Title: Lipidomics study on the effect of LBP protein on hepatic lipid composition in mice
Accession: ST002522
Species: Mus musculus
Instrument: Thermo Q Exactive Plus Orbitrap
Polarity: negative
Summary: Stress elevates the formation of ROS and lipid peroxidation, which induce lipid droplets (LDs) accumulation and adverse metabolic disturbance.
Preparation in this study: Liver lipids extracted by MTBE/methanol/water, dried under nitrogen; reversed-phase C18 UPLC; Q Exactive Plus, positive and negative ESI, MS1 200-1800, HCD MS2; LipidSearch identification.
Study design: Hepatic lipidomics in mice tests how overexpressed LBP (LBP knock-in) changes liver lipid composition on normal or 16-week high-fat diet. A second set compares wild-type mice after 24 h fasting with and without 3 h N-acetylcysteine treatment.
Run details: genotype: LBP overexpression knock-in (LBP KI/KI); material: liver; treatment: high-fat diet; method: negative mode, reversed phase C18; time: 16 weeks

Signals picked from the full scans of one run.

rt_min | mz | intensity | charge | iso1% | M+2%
8.84 | 255.1218 | 4.6e4 | - | - | -
8.84 | 229.1787 | 4.4e4 | - | - | -
8.86 | 362.9381 | 1.6e5 | - | - | -
8.86 | 254.9148 | 1.4e5 | - | - | -
8.86 | 892.4837 | 1.3e5 | - | - | -
8.86 | 226.9640 | 1.3e5 | - | - | -
8.86 | 906.6113 | 1.2e5 | 1 | 82 | -
8.86 | 294.9513 | 1.2e5 | - | - | -
8.86 | 372.8990 | 9.7e4 | - | - | -
8.86 | 1054.4526 | 9.4e4 | - | - | -
8.86 | 208.6313 | 8.7e4 | - | - | -
8.86 | 976.4527 | 8.2e4 | - | - | -
8.86 | 940.4663 | 7.6e4 | - | - | -
8.86 | 309.1691 | 7.2e4 | - | - | -
8.86 | 288.9343 | 7.2e4 | - | - | -
8.86 | 255.1582 | 7.1e4 | - | - | -
8.86 | 229.1061 | 6.3e4 | - | - | -
8.86 | 208.0631 | 5.9e4 | - | - | -
8.86 | 254.9371 | 5.9e4 | - | - | -
8.86 | 300.9000 | 4.9e4 | - | - | -
8.86 | 356.9179 | 4.8e4 | - | - | -
8.86 | 203.0077 | 3.9e4 | - | - | -
8.89 | 902.5115 | 2.9e5 | - | - | -
8.89 | 903.5157 | 2.9e5 | - | - | -
8.89 | 1060.4673 | 2.6e5 | - | - | -
8.89 | 514.8896 | 2.4e5 | - | - | -
8.89 | 918.4806 | 1.8e5 | 1 | 52 | -
8.89 | 986.4675 | 1.7e5 | 1 | 70 | -
8.89 | 247.1168 | 1.5e5 | - | - | -
8.89 | 520.9066 | 1.3e5 | - | - | -
8.89 | 258.9137 | 1.2e5 | - | - | -
8.89 | 215.0306 | 1.2e5 | - | - | -
8.89 | 934.4488 | 1.1e5 | 1 | 62 | -
8.89 | 914.4638 | 1.1e5 | - | - | -
8.89 | 791.5351 | 1.1e5 | - | - | -
8.89 | 333.1330 | 1.0e5 | - | - | -
8.89 | 1122.4362 | 1.0e5 | - | - | -
8.89 | 201.0748 | 9.7e4 | - | - | -
8.89 | 306.9168 | 9.3e4 | - | - | -
8.89 | 500.3639 | 9.2e4 | - | - | -
8.89 | 248.8980 | 8.9e4 | - | - | -
8.89 | 1128.4541 | 8.8e4 | - | - | -
8.89 | 457.3141 | 8.7e4 | - | - | -
8.89 | 435.8912 | 8.6e4 | - | - | -
8.89 | 388.8714 | 7.7e4 | - | - | -
8.89 | 524.8452 | 7.7e4 | - | - | -
8.89 | 685.4771 | 7.0e4 | - | - | -
8.89 | 508.8726 | 6.8e4 | - | - | -
8.89 | 442.8910 | 6.1e4 | - | - | -
8.89 | 443.2982 | 5.1e4 | - | - | -
8.89 | 208.8822 | 5.0e4 | - | - | -
8.89 | 404.8788 | 4.5e4 | - | - | -
8.89 | 240.8688 | 4.3e4 | - | - | -
8.91 | 326.9009 | 2.5e5 | - | - | -
8.91 | 446.9026 | 2.2e5 | - | - | -
8.91 | 379.2659 | 1.5e5 | - | - | -
8.91 | 462.8752 | 1.4e5 | - | - | -
8.91 | 712.4887 | 1.4e5 | - | - | -
8.91 | 299.9169 | 1.2e5 | - | - | -
8.91 | 873.5453 | 1.2e5 | - | - | -
8.91 | 723.4930 | 1.1e5 | - | - | -
8.91 | 320.8839 | 1.1e5 | - | - | -
8.91 | 280.9361 | 1.0e5 | - | - | -
8.91 | 582.8771 | 1.0e5 | - | - | -
8.91 | 211.8806 | 9.7e4 | - | - | -
8.91 | 440.8853 | 9.2e4 | - | - | -
8.91 | 456.8582 | 9.2e4 | - | - | -
8.91 | 322.9019 | 6.6e4 | - | - | -
8.91 | 982.4549 | 6.4e4 | - | - | -
8.91 | 371.8983 | 6.3e4 | - | - | -
8.91 | 436.8751 | 5.4e4 | - | - | -
8.91 | 368.8865 | 5.0e4 | - | - | -
8.93 | 215.0199 | 1.4e5 | - | - | -
8.93 | 902.5873 | 1.1e5 | - | - | -
8.98 | 1015.5023 | 2.7e5 | - | - | -
9.02 | 216.0051 | 2.4e5 | - | - | -
9.04 | 229.1425 | 1.7e5 | - | - | -
9.04 | 213.1113 | 1.7e5 | - | - | -
9.11 | 213.1427 | 2.8e5 | - | - | -
9.14 | 362.8729 | 1.5e5 | - | - | -
9.14 | 902.4997 | 1.2e5 | - | - | -
9.18 | 877.5748 | 2.8e5 | - | - | -
9.18 | 202.6312 | 1.7e5 | - | - | -
9.18 | 202.6364 | 1.1e5 | - | - | -
9.18 | 211.0956 | 5.7e4 | - | - | -
9.20 | 884.4606 | 2.3e5 | - | - | -
9.20 | 1590.0611 | 1.5e5 | 1 | 109 | -
9.20 | 1068.4860 | 1.0e5 | - | - | -
9.23 | 200.8954 | 2.1e5 | - | - | -
9.23 | 916.5356 | 1.8e5 | - | - | -
9.23 | 1696.0868 | 1.2e5 | 1 | 83 | -
9.23 | 327.2154 | 1.1e5 | - | - | -
9.23 | 228.1584 | 8.4e4 | - | - | -
9.23 | 214.9503 | 8.0e4 | - | - | -
9.25 | 1000.5010 | 2.5e5 | 1 | 55 | -
9.25 | 819.5450 | 2.2e5 | 1 | 70 | -
9.25 | 1586.1244 | 1.7e5 | - | - | -
9.25 | 1016.4735 | 1.6e5 | - | - | -
9.25 | 221.0228 | 1.5e5 | - | - | -
9.25 | 242.1743 | 1.4e5 | - | - | -
9.25 | 298.2446 | 1.4e5 | - | - | -
9.25 | 230.0267 | 1.4e5 | - | - | -
9.25 | 211.1321 | 8.1e4 | - | - | -
9.27 | 814.5339 | 2.3e5 | - | - | -
9.27 | 928.5019 | 1.4e5 | - | - | -
9.27 | 343.2465 | 9.6e4 | - | - | -
9.29 | 818.5413 | 2.6e5 | - | - | -
9.29 | 688.4877 | 2.5e5 | - | - | -
9.29 | 824.5405 | 9.0e4 | - | - | -
9.32 | 1032.5317 | 2.6e5 | 1 | 57 | -
9.32 | 958.5283 | 1.6e5 | - | - | -
9.32 | 734.5298 | 1.5e5 | - | - | -
9.32 | 316.2551 | 8.7e4 | - | - | -
9.34 | 1522.0715 | 2.5e5 | 1 | 81 | -
9.34 | 937.4519 | 2.1e5 | - | - | -
9.34 | 836.4705 | 2.0e5 | - | - | -
9.34 | 1497.0632 | 1.3e5 | - | - | -
9.34 | 864.4481 | 1.3e5 | - | - | -
9.34 | 920.4713 | 1.3e5 | - | - | -
9.34 | 858.4507 | 1.1e5 | - | - | -
9.34 | 227.1269 | 1.0e5 | - | - | -
9.34 | 266.1494 | 9.9e4 | - | - | -
9.36 | 226.7993 | 2.7e5 | - | - | -
9.36 | 301.5460 | 2.1e5 | - | - | -
9.36 | 1004.4363 | 1.9e5 | - | - | -
9.36 | 1010.4521 | 1.9e5 | - | - | -
9.36 | 1175.7672 | 1.7e5 | - | - | -
9.36 | 891.4649 | 1.1e5 | - | - | -
9.36 | 962.5264 | 6.7e4 | - | - | -
9.39 | 307.1892 | 7.8e4 | - | - | -
9.39 | 329.2311 | 6.4e4 | - | - | -
9.39 | 232.9297 | 6.2e4 | - | - | -
9.39 | 270.2137 | 5.8e4 | - | - | -
9.39 | 205.0237 | 5.3e4 | - | - | -
9.39 | 255.1219 | 5.2e4 | - | - | -
9.41 | 1030.4509 | 1.6e5 | - | - | -
9.41 | 446.9031 | 9.7e4 | - | - | -
9.41 | 452.9195 | 8.9e4 | - | - | -
9.41 | 229.8723 | 8.2e4 | - | - | -
9.41 | 211.8807 | 7.5e4 | - | - | -
9.41 | 215.0641 | 6.8e4 | - | - | -
9.43 | 910.4475 | 2.9e5 | 1 | 73 | -
9.43 | 1036.4670 | 2.8e5 | - | - | -
9.43 | 978.4350 | 2.6e5 | - | - | -
9.43 | 848.4802 | 2.5e5 | - | - | -
9.43 | 849.4931 | 2.5e5 | - | - | -
9.43 | 890.4622 | 2.1e5 | - | - | -
9.43 | 892.4275 | 1.6e5 | - | - | -
9.43 | 1552.0242 | 1.5e5 | - | - | -
9.43 | 958.4471 | 1.5e5 | - | - | -
9.43 | 916.4667 | 1.0e5 | - | - | -
9.45 | 761.5769 | 1.6e5 | - | - | -
9.45 | 222.1409 | 1.4e5 | - | - | -
9.45 | 841.5176 | 1.0e5 | - | - | -
9.45 | 229.9353 | 4.5e4 | - | - | -
9.48 | 790.5322 | 2.6e5 | - | - | -
9.48 | 221.8899 | 2.3e5 | - | - | -
9.48 | 988.5445 | 2.0e5 | - | - | -
9.48 | 557.4543 | 1.6e5 | - | - | -
9.48 | 1548.0883 | 1.2e5 | - | - | -
9.48 | 390.8676 | 9.7e4 | - | - | -
9.48 | 221.1526 | 9.2e4 | - | - | -
9.48 | 215.9856 | 7.1e4 | - | - | -
9.50 | 257.1739 | 1.3e5 | - | - | -
9.50 | 236.1034 | 1.2e5 | - | - | -
9.50 | 213.0132 | 9.2e4 | - | - | -
9.50 | 257.1011 | 4.9e4 | - | - | -
9.52 | 1612.1411 | 2.6e5 | - | - | -
9.52 | 974.5023 | 2.4e5 | - | - | -
9.52 | 1026.5161 | 2.2e5 | 1 | 61 | -
9.52 | 880.5359 | 2.2e5 | - | - | -
9.52 | 845.5609 | 1.8e5 | 1 | 47 | -
9.52 | 207.3937 | 1.8e5 | - | - | -
9.52 | 954.5181 | 1.6e5 | - | - | -
9.52 | 207.1489 | 1.6e5 | - | - | -
9.52 | 801.5603 | 1.1e5 | - | - | -
9.52 | 913.5434 | 1.1e5 | - | - | -
9.52 | 207.3994 | 8.9e4 | - | - | -
9.52 | 942.5536 | 8.6e4 | - | - | -
9.52 | 341.1065 | 6.8e4 | - | - | -
9.55 | 810.5625 | 2.3e5 | 1 | 47 | -
9.55 | 1094.5035 | 1.5e5 | - | - | -
9.55 | 1100.5197 | 1.5e5 | - | - | -
9.55 | 1042.4884 | 1.4e5 | - | - | -
9.55 | 844.4621 | 1.1e5 | - | - | -
9.55 | 341.2674 | 6.3e4 | - | - | -
9.57 | 814.4966 | 2.6e5 | 1 | 56 | -
9.57 | 918.4654 | 2.1e5 | 1 | 45 | -
9.57 | 772.4612 | 1.2e5 | - | - | -
9.57 | 912.4500 | 7.7e4 | - | - | -
9.59 | 1052.5315 | 7.0e4 | - | - | -
9.59 | 215.0666 | 6.0e4 | - | - | -
9.59 | 1126.5323 | 5.4e4 | - | - | -
9.59 | 403.2617 | 5.3e4 | - | - | -
9.59 | 282.2499 | 3.9e4 | - | - | -
9.59 | 279.8547 | 3.6e4 | - | - | -
9.62 | 990.5622 | 3.0e5 | 1 | 64 | -
9.62 | 976.5466 | 1.9e5 | - | - | -
9.62 | 1058.5483 | 1.3e5 | - | - | -
9.62 | 844.5581 | 1.0e5 | - | - | -
